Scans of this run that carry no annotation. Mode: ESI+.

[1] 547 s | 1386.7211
| m/z | rel. int. |
|---|---|
| 1386.723 | 65 |
| 1224.668 | 38 |
| 1062.617 | 37 |
| 900.559 | 34 |
| 865.543 | 34 |
| 864.537 | 66 |
| 847.530 | 36 |
| 846.531 | 80 |
| 818.524 | 39 |
| 817.520 | 121 |
| 816.519 | 236 |
| 790.237 | 69 |
| 738.505 | 33 |
| 599.496 | 80 |
| 598.492 | 419 |
| 597.489 | 999 |
| 466.133 | 52 |
| 448.123 | 31 |
| 286.070 | 38 |
| 250.049 | 62 |
| 220.037 | 150 |
| 152.072 | 48 |

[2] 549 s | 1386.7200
| m/z | rel. int. |
|---|---|
| 1386.711 | 55 |
| 1062.613 | 23 |
| 1044.594 | 23 |
| 865.542 | 24 |
| 864.539 | 43 |
| 847.534 | 44 |
| 846.527 | 80 |
| 818.523 | 51 |
| 817.526 | 133 |
| 816.518 | 260 |
| 790.248 | 47 |
| 738.509 | 27 |
| 628.183 | 33 |
| 599.497 | 113 |
| 598.494 | 388 |
| 597.489 | 999 |
| 466.130 | 35 |
| 448.117 | 27 |
| 268.059 | 31 |
| 250.049 | 97 |
| 220.037 | 150 |
| 152.070 | 24 |

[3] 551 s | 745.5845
| m/z | rel. int. |
|---|---|
| 603.525 | 138 |
| 602.522 | 559 |
| 601.520 | 999 |
| 507.283 | 54 |
| 433.248 | 45 |
| 387.777 | 46 |
| 387.275 | 60 |
| 384.308 | 103 |
| 383.305 | 257 |
| 382.302 | 273 |
| 381.298 | 146 |
| 341.305 | 94 |
| 339.291 | 34 |
| 306.280 | 30 |
| 267.268 | 48 |
| 265.253 | 59 |
| 263.236 | 58 |
| 184.075 | 42 |
| 123.117 | 32 |
| 109.103 | 37 |
| 95.086 | 57 |
| 81.071 | 31 |

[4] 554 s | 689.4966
| m/z | rel. int. |
|---|---|
| 689.498 | 999 |
| 687.486 | 98 |
| 601.517 | 15 |
| 593.448 | 20 |
| 550.490 | 17 |
| 549.488 | 57 |
| 409.252 | 48 |
| 353.229 | 36 |
| 339.255 | 18 |
| 338.236 | 14 |
| 337.234 | 37 |
| 184.075 | 39 |

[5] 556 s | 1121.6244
| m/z | rel. int. |
|---|---|
| 1121.624 | 999 |
| 762.481 | 43 |
| 761.486 | 50 |
| 760.479 | 81 |
| 616.501 | 35 |
| 615.504 | 138 |
| 354.273 | 68 |
| 353.270 | 392 |
| 339.287 | 35 |
| 337.278 | 50 |
| 335.259 | 75 |
| 262.226 | 46 |
| 261.222 | 468 |
| 245.226 | 38 |
| 243.211 | 42 |
| 163.060 | 56 |
| 123.116 | 42 |

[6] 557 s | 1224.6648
| m/z | rel. int. |
|---|---|
| 1224.669 | 74 |
| 1062.615 | 26 |
| 1026.595 | 26 |
| 882.548 | 25 |
| 865.537 | 25 |
| 864.536 | 58 |
| 846.530 | 57 |
| 817.520 | 98 |
| 816.518 | 167 |
| 738.510 | 30 |
| 628.187 | 76 |
| 599.493 | 89 |
| 598.493 | 423 |
| 597.488 | 999 |
| 466.134 | 37 |
| 448.122 | 31 |
| 430.111 | 25 |
| 286.069 | 30 |
| 268.057 | 36 |
| 250.047 | 48 |
| 220.038 | 134 |
| 152.071 | 49 |

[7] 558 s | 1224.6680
| m/z | rel. int. |
|---|---|
| 1224.669 | 72 |
| 1062.618 | 21 |
| 865.546 | 20 |
| 864.540 | 45 |
| 847.530 | 28 |
| 846.527 | 40 |
| 818.526 | 27 |
| 817.521 | 83 |
| 816.519 | 186 |
| 738.509 | 22 |
| 628.187 | 50 |
| 599.494 | 90 |
| 598.492 | 394 |
| 597.489 | 999 |
| 466.133 | 22 |
| 448.121 | 23 |
| 286.070 | 26 |
| 268.057 | 42 |
| 250.049 | 49 |
| 220.037 | 157 |
| 152.071 | 31 |

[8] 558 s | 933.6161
| m/z | rel. int. |
|---|---|
| 592.507 | 104 |
| 591.498 | 308 |
| 575.495 | 36 |
| 574.489 | 125 |
| 573.489 | 304 |
| 353.270 | 51 |
| 337.269 | 56 |
| 336.262 | 139 |
| 335.259 | 835 |
| 317.249 | 46 |
| 315.285 | 29 |
| 314.277 | 206 |
| 313.274 | 999 |
| 262.225 | 62 |
| 261.222 | 395 |
| 243.211 | 87 |
| 239.237 | 41 |
| 163.148 | 33 |
| 137.132 | 27 |
| 135.117 | 32 |
| 123.118 | 29 |
| 95.087 | 31 |

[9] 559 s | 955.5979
| m/z | rel. int. |
|---|---|
| 955.596 | 999 |
| 820.547 | 19 |
| 793.532 | 11 |
| 786.490 | 13 |
| 761.477 | 11 |
| 760.489 | 10 |
| 700.358 | 26 |
| 699.365 | 37 |
| 659.372 | 19 |
| 631.502 | 10 |
| 617.524 | 11 |
| 615.493 | 13 |
| 614.484 | 36 |
| 613.484 | 96 |
| 352.259 | 17 |
| 351.253 | 23 |
| 338.279 | 12 |
| 337.274 | 54 |
| 313.273 | 28 |
| 278.218 | 16 |
| 277.216 | 68 |
| 184.076 | 11 |

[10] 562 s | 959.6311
| m/z | rel. int. |
|---|---|
| 957.605 | 134 |
| 956.600 | 342 |
| 955.597 | 235 |
| 619.517 | 60 |
| 618.521 | 176 |
| 617.515 | 443 |
| 614.485 | 51 |
| 613.491 | 68 |
| 600.511 | 164 |
| 599.503 | 325 |
| 353.268 | 50 |
| 351.253 | 51 |
| 340.294 | 230 |
| 339.290 | 999 |
| 337.274 | 124 |
| 336.261 | 158 |
| 335.259 | 832 |
| 277.216 | 79 |
| 265.253 | 66 |
| 262.226 | 53 |
| 261.223 | 372 |
| 243.209 | 98 |

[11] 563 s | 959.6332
| m/z | rel. int. |
|---|---|
| 957.604 | 413 |
| 956.600 | 999 |
| 955.597 | 695 |
| 699.354 | 56 |
| 659.359 | 47 |
| 619.524 | 34 |
| 618.517 | 168 |
| 617.514 | 401 |
| 600.506 | 120 |
| 599.504 | 258 |
| 353.267 | 51 |
| 340.292 | 218 |
| 339.290 | 759 |
| 337.274 | 79 |
| 336.262 | 150 |
| 335.258 | 711 |
| 317.245 | 39 |
| 265.250 | 61 |
| 261.221 | 262 |
| 243.211 | 60 |
| 163.148 | 47 |
| 149.132 | 33 |

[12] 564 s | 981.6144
| m/z | rel. int. |
|---|---|
| 981.613 | 999 |
| 979.576 | 29 |
| 978.578 | 14 |
| 977.583 | 37 |
| 804.561 | 16 |
| 699.369 | 43 |
| 698.344 | 15 |
| 697.352 | 21 |
| 644.003 | 16 |
| 620.538 | 23 |
| 619.531 | 29 |
| 502.326 | 17 |
| 384.378 | 18 |
| 373.303 | 19 |
| 355.284 | 48 |
| 340.292 | 16 |
| 339.291 | 66 |
| 308.300 | 23 |
| 306.277 | 21 |
| 245.228 | 14 |

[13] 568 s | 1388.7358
| m/z | rel. int. |
|---|---|
| 1388.735 | 102 |
| 1226.684 | 38 |
| 1064.628 | 49 |
| 902.579 | 33 |
| 867.562 | 31 |
| 866.556 | 57 |
| 849.549 | 39 |
| 848.545 | 73 |
| 820.537 | 34 |
| 819.537 | 127 |
| 818.534 | 240 |
| 790.238 | 61 |
| 740.521 | 33 |
| 628.185 | 34 |
| 601.511 | 94 |
| 600.508 | 408 |
| 599.505 | 999 |
| 466.134 | 40 |
| 268.058 | 38 |
| 250.048 | 70 |
| 220.037 | 191 |
| 152.071 | 59 |

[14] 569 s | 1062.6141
| m/z | rel. int. |
|---|---|
| 1062.618 | 45 |
| 1027.595 | 27 |
| 1026.590 | 44 |
| 864.540 | 32 |
| 846.529 | 26 |
| 817.521 | 67 |
| 816.519 | 127 |
| 599.496 | 93 |
| 598.492 | 402 |
| 597.488 | 999 |
| 466.132 | 59 |
| 448.123 | 29 |
| 430.111 | 26 |
| 350.144 | 22 |
| 268.060 | 23 |
| 250.048 | 42 |
| 220.038 | 128 |
| 152.071 | 46 |

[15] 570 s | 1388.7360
| m/z | rel. int. |
|---|---|
| 1388.737 | 80 |
| 1226.678 | 30 |
| 1064.630 | 35 |
| 1046.621 | 25 |
| 866.557 | 45 |
| 849.549 | 41 |
| 848.544 | 71 |
| 820.538 | 40 |
| 819.536 | 139 |
| 818.535 | 266 |
| 790.240 | 40 |
| 740.525 | 29 |
| 628.184 | 34 |
| 601.513 | 92 |
| 600.508 | 434 |
| 599.505 | 999 |
| 466.131 | 35 |
| 448.123 | 31 |
| 268.059 | 44 |
| 250.048 | 78 |
| 220.037 | 171 |
| 152.071 | 42 |

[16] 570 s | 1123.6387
| m/z | rel. int. |
|---|---|
| 1123.641 | 999 |
| 1121.478 | 12 |
| 846.416 | 9 |
| 845.405 | 19 |
| 843.402 | 15 |
| 805.544 | 12 |
| 804.558 | 19 |
| 599.508 | 8 |
| 536.506 | 10 |
| 335.262 | 9 |
| 184.077 | 22 |
| 121.101 | 9 |

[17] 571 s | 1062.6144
| m/z | rel. int. |
|---|---|
| 1062.611 | 39 |
| 1044.604 | 21 |
| 846.529 | 22 |
| 818.525 | 25 |
| 817.522 | 81 |
| 816.518 | 149 |
| 599.495 | 81 |
| 598.492 | 406 |
| 597.489 | 999 |
| 466.133 | 54 |
| 448.124 | 22 |
| 350.146 | 20 |
| 268.059 | 20 |
| 250.048 | 35 |
| 220.038 | 132 |
| 152.071 | 22 |

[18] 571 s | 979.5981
| m/z | rel. int. |
|---|---|
| 979.597 | 999 |
| 976.423 | 28 |
| 804.554 | 23 |
| 699.358 | 43 |
| 184.074 | 89 |

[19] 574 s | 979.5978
| m/z | rel. int. |
|---|---|
| 979.598 | 999 |
| 817.551 | 9 |
| 700.365 | 13 |
| 699.356 | 45 |
| 261.220 | 6 |
| 184.074 | 6 |

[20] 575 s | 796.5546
| m/z | rel. int. |
|---|---|
| 796.549 | 127 |
| 737.474 | 23 |
| 615.497 | 54 |
| 613.480 | 29 |
| 597.490 | 31 |
| 353.269 | 87 |
| 338.277 | 34 |
| 337.274 | 114 |
| 336.265 | 24 |
| 335.257 | 84 |
| 262.226 | 52 |
| 261.222 | 295 |
| 243.213 | 88 |
| 196.074 | 135 |
| 187.150 | 22 |
| 185.077 | 70 |
| 184.074 | 999 |
| 163.148 | 42 |
| 149.133 | 30 |
| 135.118 | 29 |
| 95.086 | 37 |

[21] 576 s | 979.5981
| m/z | rel. int. |
|---|---|
| 979.598 | 999 |
| 975.546 | 20 |
| 817.544 | 12 |
| 804.560 | 7 |
| 700.362 | 18 |
| 699.358 | 71 |
| 576.506 | 6 |
| 575.512 | 6 |
| 353.268 | 11 |
| 335.256 | 7 |
| 306.279 | 7 |
| 261.223 | 7 |
| 243.209 | 7 |
| 204.087 | 15 |
| 185.076 | 8 |
| 184.075 | 29 |

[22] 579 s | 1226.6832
| m/z | rel. int. |
|---|---|
| 1226.684 | 72 |
| 1208.673 | 22 |
| 1064.626 | 22 |
| 1046.619 | 22 |
| 867.559 | 21 |
| 866.557 | 47 |
| 848.543 | 50 |
| 820.544 | 25 |
| 819.538 | 100 |
| 818.534 | 209 |
| 740.523 | 23 |
| 628.184 | 60 |
| 601.512 | 87 |
| 600.507 | 424 |
| 599.505 | 999 |
| 466.133 | 30 |
| 448.123 | 22 |
| 268.059 | 26 |
| 263.239 | 24 |
| 250.048 | 47 |
| 220.037 | 154 |
| 152.072 | 41 |

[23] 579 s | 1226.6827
| m/z | rel. int. |
|---|---|
| 1226.679 | 64 |
| 1064.633 | 22 |
| 867.556 | 21 |
| 866.552 | 52 |
| 849.550 | 24 |
| 848.542 | 53 |
| 820.537 | 30 |
| 819.539 | 91 |
| 818.534 | 187 |
| 628.185 | 53 |
| 610.175 | 26 |
| 601.510 | 113 |
| 600.507 | 425 |
| 599.504 | 999 |
| 466.134 | 21 |
| 448.121 | 28 |
| 268.057 | 30 |
| 263.238 | 27 |
| 250.048 | 57 |
| 220.038 | 170 |
| 188.092 | 21 |
| 152.071 | 45 |

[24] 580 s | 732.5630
| m/z | rel. int. |
|---|---|
| 730.521 | 67 |
| 595.477 | 100 |
| 575.503 | 55 |
| 571.513 | 163 |
| 570.508 | 466 |
| 553.502 | 330 |
| 552.500 | 999 |
| 535.492 | 124 |
| 534.495 | 327 |
| 516.480 | 90 |
| 337.272 | 102 |
| 316.282 | 71 |
| 306.280 | 223 |
| 304.264 | 81 |
| 298.274 | 162 |
| 281.265 | 104 |
| 280.264 | 542 |
| 272.255 | 116 |
| 263.244 | 132 |
| 262.254 | 480 |
| 185.079 | 65 |
| 184.074 | 664 |

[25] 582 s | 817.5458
| m/z | rel. int. |
|---|---|
| 817.545 | 999 |
| 815.538 | 13 |
| 814.575 | 12 |
| 763.492 | 23 |
| 761.465 | 22 |
| 639.500 | 62 |
| 637.484 | 15 |
| 538.311 | 28 |
| 537.310 | 42 |
| 522.315 | 17 |
| 521.312 | 95 |
| 491.375 | 17 |
| 373.187 | 14 |
| 339.297 | 10 |
| 337.273 | 13 |
| 220.041 | 15 |
| 185.076 | 11 |
| 184.073 | 410 |
| 146.982 | 31 |
| 109.107 | 10 |
| 86.098 | 11 |

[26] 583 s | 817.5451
| m/z | rel. int. |
|---|---|
| 817.545 | 616 |
| 815.529 | 37 |
| 782.573 | 23 |
| 763.489 | 46 |
| 761.473 | 31 |
| 639.496 | 61 |
| 638.489 | 22 |
| 637.481 | 50 |
| 633.583 | 31 |
| 538.296 | 22 |
| 537.308 | 67 |
| 522.310 | 31 |
| 521.306 | 38 |
| 337.276 | 26 |
| 220.036 | 40 |
| 185.077 | 84 |
| 184.074 | 999 |
| 124.999 | 30 |

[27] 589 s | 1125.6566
| m/z | rel. int. |
|---|---|
| 1125.656 | 999 |
| 846.414 | 12 |
| 845.416 | 24 |
| 618.516 | 6 |
| 338.277 | 6 |
| 337.273 | 9 |

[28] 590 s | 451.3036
| m/z | rel. int. |
|---|---|
| 451.305 | 999 |
| 413.268 | 217 |
| 379.280 | 56 |
| 301.142 | 58 |
| 270.313 | 60 |
| 184.133 | 53 |
| 166.123 | 59 |
| 163.074 | 49 |

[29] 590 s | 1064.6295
| m/z | rel. int. |
|---|---|
| 1064.628 | 57 |
| 1046.619 | 26 |
| 1029.612 | 22 |
| 1028.607 | 39 |
| 866.554 | 32 |
| 848.545 | 31 |
| 819.538 | 75 |
| 818.533 | 140 |
| 601.512 | 92 |
| 600.508 | 420 |
| 599.505 | 999 |
| 466.132 | 63 |
| 448.122 | 33 |
| 430.110 | 27 |
| 286.069 | 22 |
| 268.059 | 32 |
| 263.237 | 34 |
| 250.049 | 34 |
| 220.038 | 145 |
| 152.071 | 44 |

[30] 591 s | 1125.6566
| m/z | rel. int. |
|---|---|
| 1125.653 | 999 |
| 846.421 | 14 |
| 845.413 | 28 |
| 600.501 | 11 |
| 599.505 | 19 |
| 184.072 | 20 |

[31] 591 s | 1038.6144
| m/z | rel. int. |
|---|---|
| 1038.613 | 53 |
| 1020.598 | 21 |
| 794.524 | 23 |
| 793.522 | 90 |
| 792.521 | 135 |
| 575.494 | 67 |
| 574.493 | 341 |
| 573.489 | 999 |
| 466.132 | 43 |
| 448.124 | 26 |
| 250.048 | 31 |
| 239.236 | 23 |
| 220.038 | 122 |
| 152.071 | 23 |

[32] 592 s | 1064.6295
| m/z | rel. int. |
|---|---|
| 1064.629 | 45 |
| 1046.619 | 22 |
| 1028.608 | 23 |
| 866.555 | 21 |
| 848.546 | 23 |
| 819.537 | 72 |
| 818.534 | 140 |
| 601.511 | 90 |
| 600.508 | 416 |
| 599.505 | 999 |
| 466.132 | 49 |
| 448.122 | 30 |
| 268.059 | 20 |
| 263.237 | 38 |
| 250.048 | 38 |
| 220.038 | 145 |
| 152.071 | 28 |

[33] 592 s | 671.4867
| m/z | rel. int. |
|---|---|
| 671.487 | 999 |
| 669.465 | 37 |
| 601.447 | 6 |
| 392.248 | 12 |
| 391.248 | 43 |
| 337.275 | 17 |
| 337.231 | 6 |
| 336.227 | 26 |
| 335.220 | 100 |
| 311.297 | 5 |
| 184.072 | 93 |

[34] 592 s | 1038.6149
| m/z | rel. int. |
|---|---|
| 1038.623 | 52 |
| 1003.591 | 27 |
| 1002.592 | 30 |
| 840.539 | 26 |
| 822.539 | 29 |
| 794.520 | 23 |
| 793.522 | 71 |
| 792.518 | 151 |
| 576.495 | 24 |
| 575.496 | 89 |
| 574.491 | 443 |
| 573.489 | 999 |
| 466.130 | 70 |
| 448.122 | 29 |
| 430.112 | 23 |
| 350.144 | 25 |
| 286.067 | 21 |
| 268.059 | 35 |
| 250.050 | 28 |
| 239.237 | 36 |
| 220.038 | 126 |
| 152.071 | 22 |

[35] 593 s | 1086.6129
| m/z | rel. int. |
|---|---|
| 1086.612 | 831 |
| 888.534 | 57 |
| 763.509 | 63 |
| 762.502 | 117 |
| 720.467 | 54 |
| 719.462 | 92 |
| 622.496 | 47 |
| 621.486 | 56 |
| 600.508 | 48 |
| 599.503 | 145 |
| 489.122 | 141 |
| 488.115 | 999 |
| 470.102 | 237 |
| 452.094 | 101 |
| 391.138 | 64 |
| 390.139 | 354 |
| 329.085 | 97 |
| 305.087 | 71 |
| 290.041 | 359 |
| 242.019 | 103 |
| 206.020 | 79 |
| 164.008 | 47 |

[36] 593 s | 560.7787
| m/z | rel. int. |
|---|---|
| 557.457 | 162 |
| 522.059 | 353 |
| 474.164 | 168 |
| 473.156 | 253 |
| 361.997 | 354 |
| 359.999 | 955 |
| 339.289 | 227 |
| 337.276 | 176 |
| 323.977 | 192 |
| 305.966 | 188 |
| 293.963 | 245 |
| 287.971 | 179 |
| 282.279 | 222 |
| 271.966 | 461 |
| 269.967 | 999 |
| 257.968 | 176 |
| 239.959 | 265 |
| 225.109 | 391 |
| 215.958 | 220 |
| 182.155 | 183 |
| 133.101 | 198 |
| 95.087 | 371 |

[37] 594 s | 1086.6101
| m/z | rel. int. |
|---|---|
| 1086.611 | 854 |
| 1069.610 | 85 |
| 888.539 | 97 |
| 763.515 | 77 |
| 762.512 | 107 |
| 719.466 | 135 |
| 621.490 | 75 |
| 599.504 | 94 |
| 490.116 | 57 |
| 489.119 | 211 |
| 488.114 | 999 |
| 471.107 | 72 |
| 470.106 | 231 |
| 452.099 | 68 |
| 391.144 | 71 |
| 390.140 | 365 |
| 329.086 | 64 |
| 305.087 | 57 |
| 290.041 | 292 |
| 272.029 | 58 |
| 242.018 | 80 |
| 206.020 | 128 |

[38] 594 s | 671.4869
| m/z | rel. int. |
|---|---|
| 671.484 | 999 |
| 669.473 | 403 |
| 652.475 | 40 |
| 635.525 | 53 |
| 573.494 | 41 |
| 393.261 | 46 |
| 391.248 | 52 |
| 389.245 | 42 |
| 356.289 | 69 |
| 355.286 | 210 |
| 338.279 | 50 |
| 337.279 | 63 |
| 335.219 | 81 |
| 313.271 | 45 |
| 311.290 | 90 |
| 283.267 | 47 |
| 264.273 | 62 |
| 263.239 | 105 |
| 261.224 | 63 |
| 236.239 | 215 |
| 184.074 | 711 |
| 95.085 | 47 |

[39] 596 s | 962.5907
| m/z | rel. int. |
|---|---|
| 962.590 | 999 |
| 799.529 | 19 |
| 684.366 | 25 |
| 683.360 | 69 |
| 682.348 | 26 |
| 681.347 | 81 |
| 347.096 | 11 |

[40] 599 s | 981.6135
| m/z | rel. int. |
|---|---|
| 981.614 | 999 |
| 979.526 | 23 |
| 737.550 | 21 |
| 736.527 | 33 |
| 699.358 | 41 |
| 644.541 | 19 |
| 599.501 | 24 |
| 184.074 | 29 |

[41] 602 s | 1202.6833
| m/z | rel. int. |
|---|---|
| 1202.675 | 61 |
| 842.549 | 29 |
| 825.548 | 38 |
| 824.544 | 44 |
| 796.543 | 29 |
| 795.536 | 116 |
| 794.531 | 186 |
| 628.189 | 57 |
| 610.178 | 25 |
| 577.513 | 83 |
| 576.509 | 387 |
| 575.505 | 999 |
| 466.130 | 34 |
| 448.121 | 24 |
| 286.068 | 25 |
| 268.060 | 36 |
| 250.048 | 65 |
| 220.038 | 170 |
| 152.071 | 22 |

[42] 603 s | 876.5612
| m/z | rel. int. |
|---|---|
| 876.560 | 30 |
| 792.521 | 38 |
| 738.546 | 24 |
| 599.501 | 30 |
| 576.497 | 29 |
| 575.497 | 95 |
| 574.492 | 450 |
| 573.489 | 999 |
| 304.080 | 41 |
| 283.019 | 137 |
| 275.082 | 20 |
| 268.058 | 30 |
| 263.239 | 23 |
| 237.224 | 33 |
| 220.039 | 46 |
| 206.102 | 21 |
| 188.093 | 60 |
| 184.074 | 29 |
| 95.086 | 31 |

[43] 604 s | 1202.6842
| m/z | rel. int. |
|---|---|
| 1202.675 | 53 |
| 1040.621 | 27 |
| 1022.618 | 22 |
| 843.564 | 22 |
| 842.559 | 50 |
| 825.550 | 24 |
| 824.553 | 41 |
| 796.546 | 20 |
| 795.536 | 125 |
| 794.535 | 188 |
| 716.522 | 23 |
| 628.186 | 52 |
| 577.511 | 105 |
| 576.508 | 382 |
| 575.504 | 999 |
| 466.132 | 34 |
| 448.119 | 23 |
| 286.068 | 22 |
| 250.048 | 76 |
| 220.037 | 146 |
| 152.071 | 25 |

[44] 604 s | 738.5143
| m/z | rel. int. |
|---|---|
| 599.495 | 104 |
| 598.492 | 455 |
| 597.488 | 999 |
| 337.275 | 31 |
| 335.258 | 24 |
| 306.280 | 40 |
| 304.264 | 31 |
| 263.238 | 47 |
| 261.222 | 31 |
| 135.117 | 26 |
| 121.101 | 35 |
| 109.102 | 23 |
| 95.086 | 32 |

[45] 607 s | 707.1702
| m/z | rel. int. |
|---|---|
| 707.171 | 999 |
| 705.531 | 157 |
| 431.087 | 39 |
| 372.104 | 20 |
| 361.022 | 24 |
| 357.068 | 108 |
| 356.073 | 38 |
| 355.073 | 62 |
| 343.018 | 18 |
| 342.019 | 20 |
| 341.017 | 17 |
| 301.059 | 24 |
| 300.063 | 21 |
| 299.066 | 31 |
| 286.012 | 27 |
| 285.013 | 39 |
| 281.054 | 17 |
| 225.059 | 15 |
| 224.069 | 23 |
| 184.074 | 30 |
| 163.040 | 25 |
| 121.104 | 21 |

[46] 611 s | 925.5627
| m/z | rel. int. |
|---|---|
| 925.559 | 218 |
| 906.540 | 32 |
| 889.538 | 29 |
| 888.536 | 62 |
| 762.504 | 36 |
| 720.468 | 51 |
| 719.463 | 146 |
| 622.486 | 44 |
| 621.488 | 106 |
| 600.510 | 27 |
| 599.507 | 134 |
| 328.067 | 21 |
| 327.064 | 96 |
| 326.062 | 999 |
| 309.054 | 21 |
| 308.051 | 149 |
| 291.043 | 24 |
| 290.041 | 367 |
| 228.085 | 50 |
| 206.019 | 158 |
| 164.009 | 49 |
| 120.966 | 21 |

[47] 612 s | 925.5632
| m/z | rel. int. |
|---|---|
| 925.562 | 218 |
| 906.555 | 33 |
| 889.543 | 32 |
| 888.534 | 81 |
| 804.516 | 23 |
| 762.503 | 60 |
| 720.463 | 36 |
| 719.464 | 104 |
| 622.492 | 49 |
| 621.487 | 128 |
| 600.509 | 51 |
| 599.502 | 135 |
| 328.066 | 23 |
| 327.066 | 87 |
| 326.062 | 999 |
| 308.051 | 190 |
| 291.043 | 31 |
| 290.041 | 424 |
| 228.086 | 57 |
| 206.019 | 174 |
| 164.009 | 60 |
| 120.967 | 26 |

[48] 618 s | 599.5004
| m/z | rel. int. |
|---|---|
| 597.615 | 55 |
| 597.576 | 71 |
| 597.451 | 456 |
| 597.333 | 80 |
| 596.581 | 195 |
| 596.389 | 141 |
| 322.275 | 57 |
| 320.229 | 253 |
| 319.225 | 999 |
| 317.211 | 85 |
| 302.217 | 66 |
| 301.213 | 79 |
| 263.240 | 54 |
| 184.168 | 66 |
| 181.082 | 64 |
| 163.147 | 59 |
| 135.118 | 61 |
| 123.119 | 59 |
| 121.102 | 46 |
| 109.100 | 85 |
| 95.086 | 73 |
| 81.070 | 72 |

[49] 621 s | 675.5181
| m/z | rel. int. |
|---|---|
| 675.519 | 999 |
| 673.503 | 206 |
| 672.494 | 38 |
| 575.508 | 31 |
| 574.484 | 31 |
| 396.285 | 37 |
| 395.277 | 44 |
| 391.254 | 26 |
| 340.261 | 25 |
| 339.252 | 77 |
| 337.284 | 23 |
| 184.073 | 322 |
| 161.132 | 22 |

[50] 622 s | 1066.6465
| m/z | rel. int. |
|---|---|
| 1066.644 | 56 |
| 1063.608 | 28 |
| 1048.629 | 23 |
| 1030.622 | 26 |
| 868.571 | 25 |
| 850.555 | 26 |
| 821.551 | 69 |
| 820.552 | 151 |
| 603.525 | 104 |
| 602.523 | 396 |
| 601.520 | 999 |
| 488.117 | 56 |
| 466.131 | 50 |
| 448.122 | 23 |
| 350.144 | 27 |
| 290.040 | 26 |
| 268.056 | 27 |
| 265.255 | 22 |
| 263.238 | 20 |
| 250.049 | 58 |
| 220.038 | 142 |
| 152.071 | 33 |

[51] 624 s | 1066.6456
| m/z | rel. int. |
|---|---|
| 1066.646 | 50 |
| 1062.628 | 22 |
| 1031.628 | 38 |
| 1030.627 | 29 |
| 850.562 | 27 |
| 821.551 | 72 |
| 820.552 | 122 |
| 604.532 | 22 |
| 603.524 | 81 |
| 602.524 | 348 |
| 601.520 | 999 |
| 599.502 | 22 |
| 488.116 | 41 |
| 466.132 | 70 |
| 448.120 | 38 |
| 390.144 | 27 |
| 350.145 | 32 |
| 268.055 | 28 |
| 263.239 | 28 |
| 250.050 | 22 |
| 220.036 | 123 |
| 152.072 | 36 |

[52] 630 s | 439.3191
| m/z | rel. int. |
|---|---|
| 439.321 | 159 |
| 437.194 | 176 |
| 191.032 | 51 |
| 174.026 | 74 |
| 173.021 | 999 |
| 170.963 | 60 |
| 135.118 | 51 |
| 131.087 | 59 |

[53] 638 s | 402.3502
| m/z | rel. int. |
|---|---|
| 402.350 | 509 |
| 192.117 | 34 |
| 191.107 | 62 |
| 178.095 | 96 |
| 177.091 | 891 |
| 163.075 | 88 |
| 151.074 | 25 |
| 150.067 | 154 |
| 149.098 | 51 |
| 149.060 | 47 |
| 139.072 | 28 |
| 138.067 | 433 |
| 137.060 | 999 |
| 136.052 | 305 |
| 123.044 | 27 |
| 121.066 | 50 |
| 108.057 | 59 |
| 107.051 | 20 |

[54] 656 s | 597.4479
| m/z | rel. int. |
|---|---|
| 597.449 | 999 |
| 595.465 | 61 |
| 595.380 | 112 |
| 595.309 | 45 |
| 578.530 | 35 |
| 577.512 | 44 |
| 576.507 | 67 |
| 558.019 | 39 |
| 523.292 | 36 |
| 381.301 | 74 |
| 339.291 | 93 |
| 338.280 | 39 |
| 337.273 | 49 |
| 319.224 | 48 |
| 317.210 | 83 |
| 314.280 | 61 |
| 313.273 | 133 |
| 311.309 | 53 |
| 169.053 | 29 |
| 109.102 | 30 |
| 97.101 | 34 |

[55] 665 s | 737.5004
| m/z | rel. int. |
|---|---|
| 601.510 | 47 |
| 600.508 | 279 |
| 599.504 | 999 |
| 337.276 | 63 |
| 306.280 | 140 |
| 263.237 | 54 |
| 178.058 | 55 |
| 177.054 | 447 |
| 163.039 | 140 |
| 145.028 | 81 |
| 123.117 | 29 |
| 109.101 | 31 |
| 95.086 | 37 |
| 81.071 | 22 |

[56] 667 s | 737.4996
| m/z | rel. int. |
|---|---|
| 601.510 | 39 |
| 600.507 | 320 |
| 599.504 | 999 |
| 337.274 | 71 |
| 307.283 | 24 |
| 306.281 | 176 |
| 297.075 | 26 |
| 263.238 | 90 |
| 184.074 | 26 |
| 178.059 | 73 |
| 177.055 | 693 |
| 164.044 | 26 |
| 164.007 | 22 |
| 163.039 | 200 |
| 145.029 | 123 |
| 137.133 | 27 |
| 123.118 | 31 |
| 121.101 | 22 |
| 109.102 | 37 |
| 107.087 | 25 |
| 95.087 | 50 |
| 81.071 | 36 |

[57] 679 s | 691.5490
| m/z | rel. int. |
|---|---|
| 691.550 | 999 |
| 689.958 | 23 |
| 689.504 | 24 |
| 689.453 | 36 |
| 689.348 | 21 |
| 596.482 | 36 |
| 595.475 | 49 |
| 409.292 | 38 |
| 353.268 | 82 |
| 339.289 | 16 |
| 313.276 | 20 |
| 261.222 | 42 |
| 245.223 | 20 |
| 211.099 | 16 |
| 135.116 | 20 |
| 123.042 | 24 |
| 119.089 | 18 |
| 97.028 | 16 |
| 79.057 | 17 |

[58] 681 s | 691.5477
| m/z | rel. int. |
|---|---|
| 691.549 | 999 |
| 689.457 | 51 |
| 689.394 | 45 |
| 596.479 | 37 |
| 595.471 | 95 |
| 500.305 | 37 |
| 437.298 | 33 |
| 436.794 | 43 |
| 353.269 | 260 |
| 261.221 | 77 |
| 163.150 | 55 |
| 123.118 | 44 |

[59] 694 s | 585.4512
| m/z | rel. int. |
|---|---|
| 585.451 | 999 |
| 558.014 | 42 |
| 530.388 | 40 |
| 529.386 | 68 |
| 306.277 | 37 |
| 301.221 | 17 |
| 153.051 | 17 |
| 115.963 | 19 |

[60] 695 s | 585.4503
| m/z | rel. int. |
|---|---|
| 585.449 | 999 |
| 558.019 | 83 |
| 529.386 | 112 |
| 324.293 | 52 |
| 306.278 | 49 |
| 282.267 | 34 |
| 223.093 | 51 |
| 181.083 | 39 |
| 160.076 | 82 |
| 123.044 | 41 |
| 115.963 | 41 |

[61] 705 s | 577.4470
| m/z | rel. int. |
|---|---|
| 577.445 | 999 |
| 575.417 | 198 |
| 575.368 | 99 |
| 433.337 | 118 |
| 412.353 | 64 |
| 411.348 | 213 |
| 405.296 | 68 |
| 384.319 | 45 |
| 383.323 | 154 |
| 377.267 | 103 |
| 356.290 | 59 |
| 355.287 | 195 |
| 349.238 | 69 |
| 183.177 | 53 |
| 155.143 | 90 |
| 127.114 | 45 |
| 95.089 | 60 |

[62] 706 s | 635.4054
| m/z | rel. int. |
|---|---|
| 633.459 | 155 |
| 633.411 | 154 |
| 632.425 | 57 |
| 579.457 | 77 |
| 578.453 | 411 |
| 577.446 | 999 |
| 439.383 | 107 |
| 411.347 | 55 |
| 407.212 | 62 |
| 377.272 | 81 |
| 355.286 | 62 |
| 123.042 | 58 |
| 117.960 | 76 |
| 82.946 | 64 |
| 80.947 | 218 |

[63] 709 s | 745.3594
| m/z | rel. int. |
|---|---|
| 743.483 | 64 |
| 709.379 | 66 |
| 605.541 | 66 |
| 604.537 | 237 |
| 603.541 | 553 |
| 601.514 | 83 |
| 600.509 | 44 |
| 579.452 | 135 |
| 578.449 | 300 |
| 577.446 | 999 |
| 439.379 | 76 |
| 377.268 | 85 |
| 355.286 | 175 |
| 307.280 | 50 |
| 183.173 | 48 |
| 83.087 | 43 |

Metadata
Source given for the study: food metagenome
Instrument: maXis
Study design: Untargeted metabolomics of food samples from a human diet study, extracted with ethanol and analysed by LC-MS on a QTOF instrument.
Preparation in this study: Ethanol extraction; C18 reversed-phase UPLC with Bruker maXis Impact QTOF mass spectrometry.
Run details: method: C18 RP-UPLC, Bruker maXis Impact QTOF; material: food; extract: ethanol
Study: ONR - Human Diet - QTOF
